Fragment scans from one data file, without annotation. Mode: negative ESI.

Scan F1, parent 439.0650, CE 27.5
Product m/z|I
96.9600|999
135.0450|71
161.0243|359
179.0351|165
341.0877|302

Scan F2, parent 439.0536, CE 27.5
Product m/z|I
96.9600|999
161.0243|131
179.0348|66
341.0879|122

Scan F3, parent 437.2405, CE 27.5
Product m/z|I
61.9883|999
363.1251|31

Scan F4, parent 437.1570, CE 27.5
Product m/z|I
125.0607|180
134.0373|446
149.0607|999
150.0320|231
164.0479|152
165.0556|547
166.0271|603
181.0508|857
195.0660|145
357.1449|429

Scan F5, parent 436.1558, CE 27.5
Product m/z|I
99.9257|999
123.0321|45
126.0636|38
141.9361|569
293.2127|112
376.1322|73
401.3582|45
436.1566|778

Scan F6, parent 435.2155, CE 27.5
Product m/z|I
56.0709|704
65.3496|767
65.3888|809
97.2441|908
106.5922|804
118.5283|771
363.6326|936
397.2694|999

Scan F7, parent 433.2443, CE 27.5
Product m/z|I
59.0138|999
71.0137|369
73.0294|54
85.0294|146
89.0243|445
101.0242|303
113.0243|224
119.0347|136
271.1913|112
433.2491|664

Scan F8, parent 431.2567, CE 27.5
Product m/z|I
136.1052|961
329.9808|949
357.3891|941
428.0971|999

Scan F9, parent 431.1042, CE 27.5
Product m/z|I
60.9930|112
88.9879|999
89.0243|261

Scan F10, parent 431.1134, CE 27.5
Product m/z|I
116.9286|50
316.0775|32
385.0718|999
431.1133|760

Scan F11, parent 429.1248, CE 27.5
Product m/z|I
87.0086|999
429.1265|50

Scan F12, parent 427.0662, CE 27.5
Product m/z|I
78.9590|362
96.9599|322
96.9694|999

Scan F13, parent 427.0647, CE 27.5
Product m/z|I
78.9590|346
96.9695|999

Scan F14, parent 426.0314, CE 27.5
Product m/z|I
330.6996|99
342.9450|212
380.6679|93
426.0302|999

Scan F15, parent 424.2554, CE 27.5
Product m/z|I
51.1428|33
51.3429|35
59.0138|63
61.9883|999
141.6387|36
240.4767|43

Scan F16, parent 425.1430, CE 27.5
Product m/z|I
72.0090|82
100.0040|999
100.0404|59
144.0302|540

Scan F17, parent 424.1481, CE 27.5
Product m/z|I
61.9842|90
99.9258|166
118.8997|999
199.0562|110
303.8313|124
424.1485|398

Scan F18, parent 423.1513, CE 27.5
Product m/z|I
57.0345|854
59.0138|402
99.0450|999
101.0244|187
119.0502|83
125.0241|233
135.0661|79
161.0459|203
279.1086|430
423.1490|730

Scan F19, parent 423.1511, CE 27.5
Product m/z|I
57.0345|841
59.0138|483
80.9167|106
99.0450|999
101.0241|210
125.0243|237
135.0664|98
161.0457|167
279.1084|423
423.1481|637

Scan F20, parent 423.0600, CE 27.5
Product m/z|I
59.0139|76
78.9590|251
96.9599|999
96.9694|750
119.0501|468
163.0402|231
325.0929|237

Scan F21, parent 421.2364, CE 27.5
Product m/z|I
59.0136|861
98.0851|673
99.9821|778
361.1996|999

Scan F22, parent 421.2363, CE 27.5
Product m/z|I
50.1228|584
50.6693|723
56.1323|716
63.1738|720
105.4249|767
191.3300|916
320.7381|999
333.4185|932
388.6582|894
390.6166|977

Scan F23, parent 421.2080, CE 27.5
Product m/z|I
59.0137|999
71.0137|292
89.0243|249
101.0243|182
113.0243|101
149.0973|108
317.1969|268
335.2068|149
377.2168|187
421.2117|520

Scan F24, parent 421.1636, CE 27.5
Product m/z|I
58.0121|37
59.0139|113
118.8858|51
355.4125|53
421.1620|999

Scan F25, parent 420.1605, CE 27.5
Product m/z|I
99.9255|999
141.9362|420
176.8015|221
227.0134|245
420.1582|277

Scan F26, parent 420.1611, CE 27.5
Product m/z|I
59.0138|68
67.0956|54
99.9258|999
108.9376|54
115.9205|85
141.8689|67
141.9361|624
360.1375|96
364.1151|64
420.1621|842

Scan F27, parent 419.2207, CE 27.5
Product m/z|I
67.2467|755
93.2018|855
197.1858|807
239.4162|999
239.6219|846
249.2766|905
297.0146|795

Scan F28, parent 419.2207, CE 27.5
Product m/z|I
67.2467|755
93.2018|855
197.1858|807
239.4162|999
239.6219|846
249.2766|905
297.0146|795

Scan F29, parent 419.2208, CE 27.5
Product m/z|I
103.8979|731
187.9307|777
230.1339|787
395.3177|999

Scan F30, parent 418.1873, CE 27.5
Product m/z|I
59.0137|917
110.7392|942
121.1695|863
141.3404|843
190.7136|932
213.4265|935
239.2773|939
264.8435|999

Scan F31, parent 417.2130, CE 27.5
Product m/z|I
59.0138|308
73.0293|152
83.0500|134
95.0502|130
109.0656|112
121.0657|244
173.0817|248
287.1497|119
375.2019|224
417.2178|999

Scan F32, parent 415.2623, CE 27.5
Product m/z|I
76.9572|990
97.8744|971
182.0987|975
209.7649|999

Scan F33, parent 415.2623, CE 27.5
Product m/z|I
60.5681|817
93.1335|889
117.1094|987
143.2269|999
228.4408|994

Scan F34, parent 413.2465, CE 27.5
Product m/z|I
69.9759|890
117.8570|987
154.1776|923
375.4195|999

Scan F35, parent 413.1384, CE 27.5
Product m/z|I
96.9600|999

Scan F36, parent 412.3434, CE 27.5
Product m/z|I
224.1655|999

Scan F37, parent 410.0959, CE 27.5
Product m/z|I
69.0870|113
96.1021|125
99.9259|569
118.8997|901
135.9010|155
380.0123|142
410.0955|999

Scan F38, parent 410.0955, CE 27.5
Product m/z|I
61.0800|49
99.9257|579
116.9286|65
118.8995|932
134.8948|60
135.9024|349
155.8967|56
220.1793|59
374.0252|70
410.0957|999

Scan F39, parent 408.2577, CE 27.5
Product m/z|I
91.9583|88
216.1888|97
275.8975|93
299.9644|102
311.7174|98
376.9966|111
380.2262|236
408.2579|999

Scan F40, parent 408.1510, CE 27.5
Product m/z|I
61.9883|999

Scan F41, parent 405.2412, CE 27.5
Product m/z|I
59.0138|777
77.0731|925
83.0726|824
97.9147|855
101.8731|857
130.9087|988
156.9260|999
180.1050|848

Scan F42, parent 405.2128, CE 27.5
Product m/z|I
59.0138|999

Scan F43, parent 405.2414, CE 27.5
Product m/z|I
50.9968|626
59.3123|784
60.2882|837
72.7199|778
98.8490|894
109.0697|953
295.4058|999

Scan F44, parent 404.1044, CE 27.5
Product m/z|I
61.9883|999
404.1026|31

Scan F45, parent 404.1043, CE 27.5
Product m/z|I
61.9883|999

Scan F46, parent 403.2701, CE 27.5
Product m/z|I
59.0138|999

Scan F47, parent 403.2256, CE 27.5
Product m/z|I
64.6564|607
72.6981|699
92.1928|999
112.7458|652
116.6449|642
154.7597|707
160.8860|708
176.8260|673
242.2946|626
370.5276|765

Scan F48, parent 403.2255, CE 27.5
Product m/z|I
65.0829|746
82.0619|762
101.1316|877
233.1246|928
330.2602|999

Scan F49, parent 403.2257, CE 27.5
Product m/z|I
54.0176|470
59.0137|999
86.9896|629
92.9559|737
291.1107|676

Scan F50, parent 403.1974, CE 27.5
Product m/z|I
59.0137|466
71.0136|160
73.0295|103
85.0291|86
101.0244|125
199.1340|465
343.1743|180
343.2115|104
361.1869|793
403.1945|999

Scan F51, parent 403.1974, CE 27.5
Product m/z|I
59.0138|688
71.0137|274
73.0294|222
101.0244|252
113.0242|127
181.1237|122
199.1335|183
331.2481|117
361.1866|319
403.1951|999

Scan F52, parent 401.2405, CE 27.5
Product m/z|I
61.9883|999

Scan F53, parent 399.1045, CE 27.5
Product m/z|I
61.9883|999
96.9600|294

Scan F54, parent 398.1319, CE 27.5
Product m/z|I
99.9257|692
100.9334|73
115.9204|82
116.9282|109
118.8995|956
119.9076|96
135.9024|304
279.2332|64
362.1567|95
398.1321|999

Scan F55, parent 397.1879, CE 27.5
Product m/z|I
93.0344|399
137.0243|999

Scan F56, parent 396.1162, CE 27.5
Product m/z|I
99.9256|543
115.9201|54
116.9286|61
118.8996|999
119.9081|45
134.8945|64
135.9023|192
277.2172|191
360.1394|51
396.1161|799

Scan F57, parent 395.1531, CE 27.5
Product m/z|I
57.0321|86
100.9336|939
115.9203|999
152.9956|247

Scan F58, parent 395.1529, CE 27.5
Product m/z|I
61.9427|68
99.9257|370
100.9334|360
115.9203|125
116.9287|999
358.0210|93
377.1396|146
395.1528|579

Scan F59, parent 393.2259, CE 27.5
Product m/z|I
59.0137|811
152.8342|168
211.1337|252
233.1160|999
311.2227|817
349.8481|177
393.2254|386

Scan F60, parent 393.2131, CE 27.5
Product m/z|I
59.0138|999
61.9882|102

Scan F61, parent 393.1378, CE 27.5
Product m/z|I
99.9258|492
100.9334|195
115.9206|215
116.9285|999
139.1126|43
217.0024|46
319.2280|145
340.1996|49
375.1241|54
393.1382|763

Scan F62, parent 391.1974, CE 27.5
Product m/z|I
59.0138|999

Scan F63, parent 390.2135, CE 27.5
Product m/z|I
61.9883|999
64.7273|45
75.8858|42
79.6483|42
83.4602|42
114.2433|49
197.4511|51

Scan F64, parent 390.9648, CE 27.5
Product m/z|I
59.0138|812
134.8942|34
158.9397|84
174.9922|425
210.9279|34
217.0029|999

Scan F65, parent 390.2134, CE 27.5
Product m/z|I
61.9883|999

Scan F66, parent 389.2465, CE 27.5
Product m/z|I
59.8289|340
66.9198|386
72.1508|380
78.6973|388
89.7473|406
101.0390|445
123.7341|398
212.5277|456
293.2120|999

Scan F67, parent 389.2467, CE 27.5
Product m/z|I
50.7018|782
53.3885|754
58.5905|819
73.4688|913
85.1365|914
90.9712|999
263.6823|932

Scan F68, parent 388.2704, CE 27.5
Product m/z|I
50.1995|830
58.1864|773
61.9878|864
71.8086|908
74.0156|971
84.8929|999
120.8164|987
186.6759|937

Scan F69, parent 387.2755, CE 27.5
Product m/z|I
59.0138|999

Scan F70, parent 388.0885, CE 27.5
Product m/z|I
61.9883|999

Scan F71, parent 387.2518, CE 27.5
Product m/z|I
59.0137|367
253.0356|66
280.0280|73
305.2489|999
330.8994|63
339.9836|76
387.2498|320

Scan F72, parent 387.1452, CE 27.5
Product m/z|I
116.1078|86
161.8851|71
284.3024|70
299.0925|137
327.0878|122
357.0972|999
359.3299|85
372.1185|148
387.1432|691

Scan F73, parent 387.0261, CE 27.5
Product m/z|I
59.0138|873
141.0169|999
210.9284|33
223.0197|128

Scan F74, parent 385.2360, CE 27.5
Product m/z|I
51.0400|171
57.8979|197
57.9150|188
303.2331|999
355.8102|284
378.6607|263
385.2383|811

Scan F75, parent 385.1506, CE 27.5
Product m/z|I
59.0138|999

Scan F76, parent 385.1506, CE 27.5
Product m/z|I
59.0138|999

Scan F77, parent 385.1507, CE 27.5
Product m/z|I
59.0138|999

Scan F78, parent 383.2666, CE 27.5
Product m/z|I
59.0138|999
96.9600|138

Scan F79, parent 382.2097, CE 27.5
Product m/z|I
59.0137|31
61.9883|999

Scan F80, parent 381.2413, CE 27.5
Product m/z|I
73.9860|108
96.9598|999
220.2406|121

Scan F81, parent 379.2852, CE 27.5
Product m/z|I
67.0421|35
90.9226|43
99.0612|42
99.9256|86
115.9209|48
116.9283|211
234.8775|39
279.2334|83
347.2578|73
379.2856|999

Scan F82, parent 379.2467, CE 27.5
Product m/z|I
59.0139|106
116.9287|140
143.0730|111
171.1025|113
279.2325|179
297.2435|999
379.2439|444

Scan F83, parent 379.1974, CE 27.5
Product m/z|I
59.0138|999

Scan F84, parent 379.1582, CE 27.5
Product m/z|I
84.9387|94
99.9257|605
100.9337|141
115.9205|147
116.9285|999
279.2323|95
379.1586|763

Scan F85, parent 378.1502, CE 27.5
Product m/z|I
99.9257|841
100.9334|78
116.9284|197
196.1424|78
278.2208|74
296.2303|514
318.2121|223
342.1284|63
360.1397|999
378.1498|861

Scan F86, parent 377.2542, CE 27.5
Product m/z|I
50.2607|51
57.7737|51
59.0138|999
67.6061|53
80.9248|58
83.8390|58
88.8502|55
216.4177|57

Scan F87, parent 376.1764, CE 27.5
Product m/z|I
57.1784|88
58.7839|75
61.9883|999
75.2865|76
75.2963|68
159.6749|92
244.0396|95

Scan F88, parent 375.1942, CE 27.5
Product m/z|I
59.0139|179
277.2173|999
375.1949|40

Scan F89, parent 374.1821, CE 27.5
Product m/z|I
71.3485|765
81.3919|999
91.6454|893
107.1572|874
109.9648|944
301.8633|945

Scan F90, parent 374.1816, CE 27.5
Product m/z|I
59.3569|773
68.5120|923
77.9635|825
91.7913|837
98.9735|999
103.1790|920
341.5308|933

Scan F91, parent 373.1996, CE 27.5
Product m/z|I
74.9434|118
87.1083|88
90.8816|88
165.1285|427
189.9972|99
247.2065|164
291.1975|999
373.2004|461

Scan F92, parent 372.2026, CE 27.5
Product m/z|I
61.9883|999

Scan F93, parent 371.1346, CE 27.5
Product m/z|I
59.0138|999

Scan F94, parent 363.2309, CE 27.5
Product m/z|I
56.9221|846
72.8655|735
124.1611|999
315.9082|885

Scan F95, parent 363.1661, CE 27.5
Product m/z|I
59.0138|999

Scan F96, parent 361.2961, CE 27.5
Product m/z|I
59.0137|999
61.5183|74
183.3616|88

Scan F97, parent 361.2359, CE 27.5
Product m/z|I
59.0138|161
279.2328|999
361.2362|410

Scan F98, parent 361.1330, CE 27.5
Product m/z|I
277.0377|36
279.0557|5
343.1228|18
345.1018|51
359.1177|20
361.1331|999

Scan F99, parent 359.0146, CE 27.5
Product m/z|I
59.0138|942
157.0351|57
174.9924|425
201.0254|278
217.0029|999
317.0071|88
359.0156|287

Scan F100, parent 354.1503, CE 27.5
Product m/z|I
59.0136|43
75.0723|31
99.9257|999
246.7907|33
272.2308|45
354.1505|570

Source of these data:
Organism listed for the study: Selaginella moellendorffii
Mass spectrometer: Q Exactive
Dataset: Reference metabolome of Selaginella moellendorffii, several tissues, redundant spectra removed
